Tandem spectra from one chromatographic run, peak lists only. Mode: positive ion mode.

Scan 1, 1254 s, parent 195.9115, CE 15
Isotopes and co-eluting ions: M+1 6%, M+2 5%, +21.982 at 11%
VS above 50% of base peak: 150.9140	173.0813.

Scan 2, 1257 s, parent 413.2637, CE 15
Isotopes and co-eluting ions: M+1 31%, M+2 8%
VS above 50% of base peak: 132.9046	152.9577	188.8361	191.8499	193.0478	201.8885	205.8630	234.8683	244.9314	249.8335	280.8685	287.7814	293.8222	298.8112	300.7980	304.7644	310.7494	324.7584	326.9673	336.2609	353.8052	355.7980	397.8104. S 20-50%: 157.0663	247.8389	264.7800	291.8368	354.7590.

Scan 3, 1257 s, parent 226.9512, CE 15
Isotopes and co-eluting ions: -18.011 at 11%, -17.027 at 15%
VS above 50% of base peak: 116.9295	132.9039	138.9075	149.9111	167.8907	167.9176	200.0597	205.8928.

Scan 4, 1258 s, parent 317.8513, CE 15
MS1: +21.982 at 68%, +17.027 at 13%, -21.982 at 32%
VS above 50% of base peak: 116.9328	233.8342	234.8454. S 20-50%: 132.9030	133.0511	136.0583	163.9781	174.8593	181.8796	183.8206	185.8887	186.8830	203.0074	206.8179	211.8492	212.8673	214.0742	215.8206	216.8267	220.8777	229.1026	232.8603	233.8475	236.8610	242.8345	258.7867	266.8553	270.2178.

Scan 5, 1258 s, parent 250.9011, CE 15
VS above 50% of base peak: 132.9036	149.9107	151.9202	191.9179	194.9118. S 20-50%: 135.9207	137.0436	149.9041	150.9129	151.9861	161.0466	166.9208	167.9209	168.9288	176.9033	188.8308	190.8728	198.8755	202.0737	214.8662.

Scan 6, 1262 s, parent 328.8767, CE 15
VS above 50% of base peak: 123.9216	174.8773	198.8463	207.8558	215.0330	217.8416	227.8868	231.8207	249.8326	270.8463	271.8337	287.8452	287.8538. S 20-50%: 148.9193	160.0877	164.8685	166.0072	173.0756	187.0265	195.0072	202.8410	245.1230	246.1238	250.8406	284.8553	285.8474	288.8502	309.8485.

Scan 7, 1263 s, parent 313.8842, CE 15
VS above 50% of base peak: 109.0771	132.9036	170.9155	187.8313	189.8445	191.8493	196.8695	216.8298	233.8409. S 20-50%: 143.8609	148.9193	152.9052	169.0552	172.8600	172.8801	184.1635	189.8616	192.8729	209.8753	213.8726	225.8492	230.8327	232.8638	234.8680	235.8337	248.8838	252.8251	260.8527.

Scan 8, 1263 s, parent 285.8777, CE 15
VS above 50% of base peak: 209.8716. M 5-20%: 116.8625	116.9315	134.0716	136.0660	136.9324	174.8737	175.2017	184.9058	192.8689	195.8436	207.8463	207.8766	210.8635	210.8722	212.8725	224.9018	227.8779	227.8865	227.8945	228.8846	238.8870	242.9465	253.7128. W below 5%: 159.9283	160.9188	211.8683	230.0647.

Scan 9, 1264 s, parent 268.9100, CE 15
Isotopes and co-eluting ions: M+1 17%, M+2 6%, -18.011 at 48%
VS above 50% of base peak: 160.9140	171.8551	181.0758	209.8730	248.2234. S 20-50%: 120.9567	149.9992	152.9100	155.8584	158.1072	172.1454	178.9090	183.2160	189.8658	192.8668	192.8728	194.1986	195.8680	204.8737	210.8853	212.8704	213.1448	234.8613.

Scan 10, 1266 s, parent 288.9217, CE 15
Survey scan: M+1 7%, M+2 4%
VS above 50% of base peak: 128.8725	144.8667	156.8872	182.8849	186.9307	189.8683	189.9339	206.9036	210.8810	212.8641	212.8716	228.0692	228.8315	283.7580. S 20-50%: 131.0826	172.8629	173.8650	180.8744	206.8225	212.8800	214.8738	224.9141	228.8711	229.8732	231.8666	242.8766	254.8987	261.9108.

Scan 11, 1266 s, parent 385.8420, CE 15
VS above 50% of base peak: 118.9222	184.8894	217.8610	248.8235	256.8445	262.9129	279.8376	283.1250	283.8056	305.7954	308.7904	314.7690	349.8240	352.7201. S 20-50%: 118.9176	143.0403	202.8579	211.8087	214.8476	251.8672	257.8244	267.8046	272.8458	276.8424	278.7476	282.3019	283.7874	327.8057.

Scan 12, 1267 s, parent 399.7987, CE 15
VS above 50% of base peak: 113.9348	193.8821	212.8468	230.8524	234.8661	240.8127	240.8794	241.9072	244.8949	247.8063	252.8427	262.8315	271.9839	272.8532	287.8703	300.7979	311.8406	316.8300	325.8603	341.8013	348.7529	383.7638. S 20-50%: 225.8446	236.1056	245.0751	259.7198	313.8391	355.7960.

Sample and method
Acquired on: Waters SYNAPT G2-S
